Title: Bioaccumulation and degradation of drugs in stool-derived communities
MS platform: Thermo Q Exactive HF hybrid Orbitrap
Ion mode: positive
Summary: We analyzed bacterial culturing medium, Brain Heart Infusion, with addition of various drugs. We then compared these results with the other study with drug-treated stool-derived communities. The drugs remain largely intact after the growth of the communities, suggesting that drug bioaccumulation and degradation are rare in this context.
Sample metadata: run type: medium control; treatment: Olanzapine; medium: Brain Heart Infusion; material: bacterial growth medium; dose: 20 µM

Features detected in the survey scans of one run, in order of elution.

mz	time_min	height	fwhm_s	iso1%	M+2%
172.0969	0.84	1.5e6	9	-	-
326.0434	0.84	1.2e6	4	-	-
466.1407	0.85	1.1e6	5	-	-
152.0707	0.85	1.1e6	11	-	-
345.1381	0.85	6.3e5	3	-	-
239.1026	0.85	4.0e5	4	-	-
228.1465	0.85	3.2e5	4	-	-
99.0556	0.86	3.0e6	5	-	-
116.1436	0.86	1.7e6	16	-	-
285.0168	0.86	1.3e6	5	-	-
477.2436	0.86	1.1e6	4	24	-
509.1812	0.86	1.1e6	4	-	-
398.0218	0.86	1.0e6	6	-	-
266.0903	0.86	8.3e5	4	-	-
280.0376	0.86	6.6e5	4	-	-
305.1131	0.86	5.2e5	7	-	-
337.1396	0.86	5.0e5	4	-	-
579.1431	0.86	3.6e5	3	-	-
136.0618	0.87	4.1e6	6	6	-
170.0813	0.87	1.8e6	7	-	-
252.1496	0.87	1.3e6	6	26	58
328.0592	0.87	1.3e6	7	-	-
245.0941	0.87	1.0e6	6	-	-
74.5233	0.87	9.9e5	6	-	-
455.2615	0.87	9.4e5	5	-	-
105.0702	0.87	9.1e5	7	-	-
141.1023	0.87	7.9e5	7	-	-
209.1286	0.87	7.9e5	5	-	-
186.0955	0.87	7.0e5	5	-	-
481.1383	0.87	6.8e5	3	-	-
284.1008	0.87	6.6e5	6	-	-
74.5247	0.87	6.3e5	6	-	-
369.0859	0.87	5.0e5	6	-	-
152.1305	0.87	3.8e5	5	-	-
288.1917	0.87	3.4e5	7	-	-
324.0935	0.87	3.3e5	3	-	-
323.0802	0.88	1.8e6	7	16	14
257.1649	0.88	1.2e6	9	25	-
268.1657	0.88	1.2e6	9	-	-
127.0503	0.88	6.8e5	4	-	-
171.0765	0.88	4.3e5	5	-	-
751.3072	0.88	4.1e5	3	-	-
467.2866	0.88	4.0e5	7	-	-
524.1805	0.88	1.0e6	4	30	-
177.1387	0.88	1.0e6	8	-	-
113.1076	0.88	8.4e5	5	-	-
274.1186	0.88	8.0e5	5	-	-
233.1033	0.88	7.6e5	5	-	-
155.1179	0.88	3.5e5	10	-	-
114.0552	0.89	3.4e6	3	7	-
470.2614	0.89	1.3e6	5	32	-
243.1485	0.90	4.1e6	8	-	-
183.0952	0.90	3.2e6	5	-	-
131.0817	0.90	2.2e6	5	-	-
263.1223	0.90	1.0e6	6	-	-
539.2392	0.90	7.4e5	2	-	-
491.2592	0.90	5.5e5	5	-	-
223.1806	0.90	5.4e5	9	-	-
487.2589	0.90	4.5e5	7	-	-
375.0675	0.90	3.6e5	4	-	-
523.1963	0.90	3.5e5	7	-	-
61.0402	0.90	4.0e6	2	-	-
469.2775	0.90	5.1e5	5	-	-
539.1798	0.90	4.9e5	4	-	-
179.0452	0.90	3.5e5	4	-	-
333.9309	0.91	3.2e5	3	-	-
338.0799	0.92	2.7e6	5	15	-
379.1062	0.92	7.7e5	5	-	-
79.0092	0.92	5.7e5	4	-	-
282.1198	0.92	1.9e6	6	-	-
238.1339	0.92	1.6e6	7	-	-
201.9910	0.92	1.2e6	4	-	-
249.1347	0.92	1.1e6	6	-	-
283.1089	0.92	6.4e5	12	-	-
538.1961	0.92	5.8e5	6	-	-
216.0770	0.92	3.9e5	6	-	-
209.1181	0.92	3.5e5	4	-	-
153.0637	0.92	3.3e5	3	-	-
204.0868	0.93	3.8e6	6	-	-
210.1144	0.93	1.4e6	4	-	-
238.1187	0.93	9.7e5	6	-	-
215.0698	0.93	8.9e5	4	-	-
163.0866	0.93	7.6e5	9	-	-
266.0516	0.93	5.2e5	4	-	-
193.0879	0.93	4.6e5	4	-	-
160.9645	0.93	3.6e5	4	-	-
261.1270	0.94	3.9e6	10	12	-
342.0750	0.94	9.2e5	6	-	-
199.0870	0.94	6.7e5	5	-	-
64.0163	0.94	3.2e5	5	-	-
209.1649	0.94	1.5e6	12	17	-
192.0879	0.94	6.5e5	6	-	-
337.0959	0.94	5.7e5	6	-	-
516.1641	0.94	4.5e5	2	-	-
144.0809	0.94	4.4e5	7	-	-
327.1276	0.94	4.3e5	4	-	-
331.9154	0.94	3.5e5	2	-	-
116.0708	0.95	3.2e6	7	7	-
294.1184	0.95	2.8e6	7	12	-
285.0170	0.95	8.4e5	4	-	-
175.1230	0.95	5.5e5	5	-	-
485.2766	0.95	4.9e5	6	-	-
205.0902	0.95	4.1e5	6	-	-
156.1021	0.95	3.6e5	4	-	-
313.1758	0.95	3.2e5	7	-	-
182.0812	0.96	2.8e6	7	13	-
129.0660	0.96	8.3e5	6	-	-
258.0739	0.96	5.5e5	3	-	-
270.0949	0.96	4.1e5	11	-	-
280.0381	0.96	4.1e5	4	-	-
88.1125	0.96	4.5e6	2	-	-
226.0687	0.96	2.2e6	6	-	-
226.1267	0.96	1.6e6	10	-	-
315.0638	0.96	1.2e6	4	-	-
202.1075	0.96	9.2e5	4	-	-
326.0436	0.96	5.7e5	4	-	-
493.1483	0.96	5.4e5	2	-	-
200.1394	0.96	4.7e5	8	-	-
164.0706	0.96	4.4e5	5	-	-
204.1232	0.97	4.0e6	6	10	-
197.1285	0.97	2.7e6	11	-	-
158.1176	0.97	1.0e6	25	-	-
244.1527	0.97	1.0e6	9	-	-
505.2748	0.97	9.1e5	6	31	-
162.0761	0.97	6.0e5	3	-	-
265.0006	0.97	5.5e5	4	-	-
483.2431	0.97	4.4e5	4	-	-
515.1804	0.98	1.0e6	4	-	-
60.5368	0.98	7.1e5	10	-	-
223.1442	0.98	6.2e5	7	-	-
60.5378	0.98	5.0e5	10	-	-
455.1227	0.98	4.9e5	7	-	-
537.2120	0.98	3.6e5	5	-	-
280.1059	0.98	1.5e6	10	-	-
151.0423	0.98	8.5e5	4	-	-
144.1020	0.98	7.0e5	8	-	-
483.2930	0.98	6.9e5	6	-	-
448.1379	0.98	3.8e5	2	-	-
190.1074	0.99	2.8e6	6	-	-
249.1235	0.99	8.0e5	8	-	-
371.0538	0.99	6.6e5	5	-	-
100.0396	0.99	5.3e5	3	-	-
107.0607	0.99	5.0e5	5	-	-
265.1176	0.99	4.7e5	11	-	-
300.1919	1.00	1.3e6	8	-	-
85.0400	1.00	1.2e6	7	-	-
414.0959	1.00	1.0e6	4	20	-
133.0319	1.00	7.4e5	3	-	-
413.1118	1.00	6.3e5	4	-	-
291.9937	1.00	5.9e5	6	-	-
373.2446	1.00	5.8e5	7	-	-
233.0591	1.00	5.8e5	5	-	-
154.1591	1.00	5.1e5	10	-	-
164.0741	1.00	4.5e5	4	-	-
250.9671	1.00	4.4e5	5	-	-
291.1341	1.00	3.8e5	13	-	-
213.9797	1.00	3.4e6	5	6	-
154.9903	1.00	2.1e6	10	-	-
398.0646	1.00	1.6e6	5	18	-
265.1353	1.00	1.4e6	10	-	-
287.2078	1.00	1.3e6	11	-	-
200.0918	1.00	1.3e6	9	-	-
205.0642	1.00	1.0e6	8	-	-
231.9903	1.00	9.5e5	5	-	-
269.1496	1.00	7.4e5	8	-	-
470.1699	1.00	5.2e5	3	-	-
273.0168	1.00	4.6e5	7	-	-
449.2165	1.00	3.7e5	14	-	-
401.2759	1.00	3.5e5	3	-	-
356.2181	1.01	3.7e6	7	23	-
357.0380	1.01	2.1e6	4	19	-
258.1532	1.01	3.3e5	12	-	-
161.0921	1.01	3.2e5	3	-	-
129.1024	1.02	2.3e6	5	-	-
224.1182	1.02	9.9e5	7	-	-
268.1180	1.02	5.9e5	5	-	-
60.0450	1.02	2.9e6	26	-	-
169.0795	1.02	2.5e6	6	-	-
231.1339	1.02	1.9e6	5	-	-
259.1076	1.02	1.3e6	5	28	-
157.0972	1.02	1.1e6	7	-	-
265.1911	1.02	1.0e6	5	-	-
289.1758	1.02	8.4e5	10	-	-
174.0761	1.02	6.8e5	8	-	-
173.0921	1.02	5.9e5	6	-	-
345.0382	1.02	5.9e5	4	-	-
378.2012	1.02	4.9e5	8	-	-
362.1921	1.02	4.2e5	6	-	-
374.2286	1.02	4.1e5	10	-	-
372.0641	1.02	3.7e5	3	-	-
253.0110	1.02	3.7e5	5	-	-
146.1176	1.03	2.9e6	4	-	-
433.2423	1.03	2.5e6	11	26	-
257.1497	1.03	2.4e6	11	-	-
245.1496	1.03	2.2e6	8	-	-
352.1844	1.03	1.8e6	8	19	-
449.2371	1.03	1.8e6	8	20	-
298.1162	1.03	1.4e6	5	-	-
184.0970	1.03	1.3e6	4	-	-
386.0645	1.03	1.1e6	5	-	-
456.3181	1.03	9.4e5	7	25	-
345.1658	1.03	9.2e5	8	-	-
274.1762	1.03	7.6e5	9	-	-
165.1023	1.03	7.1e5	22	-	-
228.1235	1.03	7.1e5	10	-	-
144.0656	1.03	7.0e5	9	-	-
103.1314	1.03	6.9e5	22	-	-
223.1077	1.03	5.0e5	8	-	-
299.1603	1.03	4.7e5	6	-	-
144.1384	1.03	4.6e5	14	-	-
243.1128	1.03	4.6e5	9	-	-
472.3134	1.03	4.2e5	5	-	-
648.3275	1.03	4.0e5	10	-	-
368.1585	1.03	3.9e5	9	-	-
241.1183	1.03	3.8e5	11	-	-
465.2113	1.03	3.7e5	7	-	-
277.0853	1.03	3.5e5	6	-	-
305.1503	1.03	3.4e5	8	-	-
127.0868	1.03	3.2e5	14	-	-
277.1183	1.04	2.0e6	4	18	-
228.0868	1.04	7.5e5	6	-	-
205.0973	1.04	5.0e5	5	-	-
375.2604	1.04	3.7e5	5	-	-
197.0923	1.04	3.5e6	7	12	-
183.0764	1.04	3.2e5	5	-	-
140.0707	1.05	2.4e6	15	-	-
139.0503	1.05	1.6e6	4	-	-
128.1071	1.05	1.2e6	11	-	-
441.2710	1.05	1.1e6	10	25	-
217.1183	1.05	7.6e5	8	-	-
188.0918	1.05	7.6e5	5	-	-
465.1071	1.05	5.4e5	3	-	-
154.0499	1.05	5.1e5	6	-	-
390.2022	1.05	4.4e5	8	-	-
522.1649	1.05	4.4e5	3	-	-
217.1336	1.05	3.4e5	9	-	-
363.0751	1.06	8.0e5	5	-	-
158.1289	1.06	6.7e5	7	-	-
88.1125	1.06	4.7e6	2	-	-
74.0971	1.06	4.0e6	2	-	-
507.1176	1.06	1.6e6	3	26	-
440.2143	1.06	1.4e6	5	26	-
268.0728	1.06	4.7e5	5	-	-
453.1983	1.07	3.1e6	3	26	-
236.1006	1.07	9.3e5	6	-	-
222.0795	1.07	6.1e5	7	-	-
283.1292	1.07	5.1e5	5	-	-
322.0486	1.08	3.7e6	5	16	9
163.1230	1.08	3.2e6	8	-	-
186.1237	1.08	2.0e6	7	-	-
249.0846	1.08	2.0e6	2	-	-
196.1528	1.08	8.3e5	9	-	-
212.1281	1.08	8.2e5	10	-	-
258.1336	1.08	6.7e5	14	-	-
216.1425	1.08	6.5e5	7	-	-
333.2020	1.08	4.1e5	7	-	-
196.0970	1.08	3.8e5	5	-	-
281.0221	1.08	3.4e5	5	-	-
138.0914	1.08	8.8e5	11	-	-
229.0641	1.08	8.5e5	7	-	-
541.1052	1.08	7.1e5	3	-	-
473.2607	1.08	4.9e5	9	-	-
261.0905	1.09	3.4e6	5	10	-
472.1864	1.09	3.5e5	6	-	-
229.1333	1.10	3.1e6	15	-	-
438.1986	1.10	2.3e6	4	24	-
460.1805	1.10	7.1e5	4	-	-
232.0830	1.10	7.0e5	8	-	-
356.0362	1.10	6.6e5	7	-	-
240.1343	1.10	6.1e5	9	-	-
164.1264	1.10	3.7e5	11	-	-
198.1238	1.11	3.7e6	8	13	-
230.1218	1.11	6.4e5	5	-	-
218.1540	1.11	4.4e5	58	-	-
279.0832	1.11	4.0e5	8	-	-
281.1077	1.11	3.9e5	15	-	-
234.0850	1.11	3.3e6	7	12	-
509.1337	1.11	4.9e5	4	-	-
185.0710	1.11	3.6e5	7	-	-
152.0707	1.12	1.5e6	7	-	-
253.1181	1.12	9.7e5	13	-	-
492.1182	1.12	8.7e5	5	-	-
526.1058	1.12	8.3e5	4	21	-
105.0662	1.12	7.9e5	6	-	-
494.1340	1.12	5.7e5	6	-	-
198.0874	1.12	5.5e5	6	-	-
247.1111	1.13	3.0e6	10	23	-
324.0642	1.13	1.2e6	5	-	-
136.0428	1.13	5.4e5	6	-	-
72.0449	1.13	4.8e5	7	-	-
364.1851	1.13	4.3e5	10	-	-
153.0659	1.13	2.2e6	4	10	-
248.1008	1.13	1.8e6	8	-	-
176.0918	1.13	1.2e6	5	-	-
341.1432	1.13	9.3e5	6	23	-
181.0795	1.13	8.2e5	8	-	-
182.1005	1.13	7.8e5	8	-	-
207.1241	1.13	7.0e5	42	-	-
214.1075	1.13	6.5e5	8	-	-
84.0448	1.13	6.4e5	10	-	-
404.1540	1.13	5.0e5	4	-	-
250.0590	1.13	4.1e5	6	-	-
371.2288	1.13	3.8e5	13	-	-
158.0813	1.14	4.5e6	4	8	-
193.0584	1.14	1.1e6	4	-	-
365.0908	1.14	3.7e5	6	-	-
166.0975	1.15	3.0e6	39	-	-
79.0199	1.15	8.7e5	2	-	-
116.1072	1.15	7.2e5	7	-	-
264.0746	1.15	3.5e5	7	-	-
129.0660	1.15	1.1e6	7	-	-
233.1131	1.15	9.8e5	15	-	-
185.1114	1.15	9.3e5	8	-	-
423.1987	1.15	7.5e5	5	29	-
190.0975	1.15	4.9e5	10	-	-
487.2300	1.15	4.8e5	6	-	-
355.1862	1.15	3.7e5	14	-	-
79.0347	1.15	3.3e5	13	-	-
100.0396	1.16	1.5e6	6	-	-
307.0488	1.16	9.7e5	6	-	-
477.1182	1.16	7.5e5	4	23	-
213.1003	1.16	7.0e5	7	-	-
345.1381	1.16	4.0e5	6	-	-
281.1859	1.16	3.6e5	11	-	-
251.1755	1.17	5.9e5	14	-	-
303.1485	1.17	4.8e5	8	-	-
60.0449	1.17	2.7e6	3	-	-
312.0278	1.17	1.3e6	5	-	-
156.1132	1.17	1.0e6	10	-	-
283.0514	1.17	8.3e5	7	-	-
213.0871	1.17	8.1e5	5	-	-
313.1437	1.17	6.9e5	49	-	-
271.1765	1.17	6.4e5	6	-	-
289.1547	1.17	4.5e5	13	-	-
328.9154	1.17	4.1e5	13	-	-
61.2742	1.17	4.1e5	9	-	-
445.1806	1.17	3.9e5	5	-	-
509.2120	1.17	3.5e5	6	-	-
290.1533	1.18	4.2e6	7	14	-
267.0775	1.18	3.4e6	8	12	-
250.1162	1.18	8.3e5	9	-	-
61.2732	1.18	5.8e5	8	-	-
117.0660	1.18	5.0e5	5	-	-
227.0851	1.18	3.9e5	9	-	-
243.0798	1.18	3.4e5	11	-	-
182.0925	1.18	3.3e5	11	-	-
298.1162	1.19	3.8e6	10	-	-
215.1178	1.19	1.7e6	9	20	-
260.1058	1.19	1.5e6	9	14	14
222.0873	1.19	6.1e5	9	-	-
282.1197	1.20	4.6e6	9	11	-
293.1131	1.20	2.5e6	6	-	-
314.0901	1.21	8.5e5	9	-	-
299.1198	1.21	6.5e5	9	-	-
111.0919	1.22	4.1e6	8	8	-
74.0968	1.22	3.8e6	2	-	-
263.1238	1.22	1.4e6	15	-	-
214.1338	1.22	7.1e5	10	-	-
200.9957	1.22	6.7e5	25	-	-
177.1386	1.22	6.2e5	8	-	-
295.1111	1.22	5.8e5	10	-	-
278.1862	1.22	4.3e5	9	-	-
206.0560	1.23	5.8e5	6	-	-
211.1077	1.24	1.8e6	12	10	-
321.1921	1.24	1.2e6	7	19	-
139.1230	1.24	1.2e6	9	12	-
231.0798	1.24	5.7e5	8	-	-
573.2433	1.24	3.8e5	7	42	-
323.1117	1.24	3.5e5	11	-	-
95.0607	1.24	3.5e5	12	-	-
69.0340	1.24	3.4e5	8	-	-
284.1031	1.24	3.3e5	11	-	-
376.0590	1.25	5.8e5	7	-	-
69.0328	1.25	4.7e5	9	-	-
210.1237	1.25	3.4e5	7	-	-
311.0737	1.25	7.4e5	9	-	-
301.1295	1.26	4.3e6	10	16	3
60.0449	1.26	2.7e6	8	-	-
127.0391	1.26	1.6e6	8	-	-
146.0812	1.26	4.9e5	8	-	-
120.0809	1.27	2.4e6	11	9	-
239.1390	1.27	8.6e5	9	-	-
167.0896	1.27	4.0e5	9	-	-
235.1077	1.27	3.8e5	7	-	-
169.0583	1.28	1.9e6	5	-	-
230.1023	1.28	1.8e6	28	-	-
259.1288	1.28	5.5e5	8	-	-
616.3339	1.28	3.2e5	10	-	-
242.0222	1.28	4.1e5	5	-	-
447.1990	1.28	3.8e5	8	-	-
160.0969	1.28	3.7e5	6	-	-
166.0863	1.29	3.9e6	11	-	-
195.1129	1.29	1.3e6	6	14	-
227.0113	1.30	5.0e5	5	-	-
168.0478	1.30	4.7e5	6	-	-
228.0849	1.30	3.7e5	12	-	-
132.0656	1.30	9.7e5	7	-	-
140.0529	1.30	4.0e5	5	-	-
241.1547	1.31	2.1e6	8	-	-
446.1956	1.31	1.4e6	12	-	-
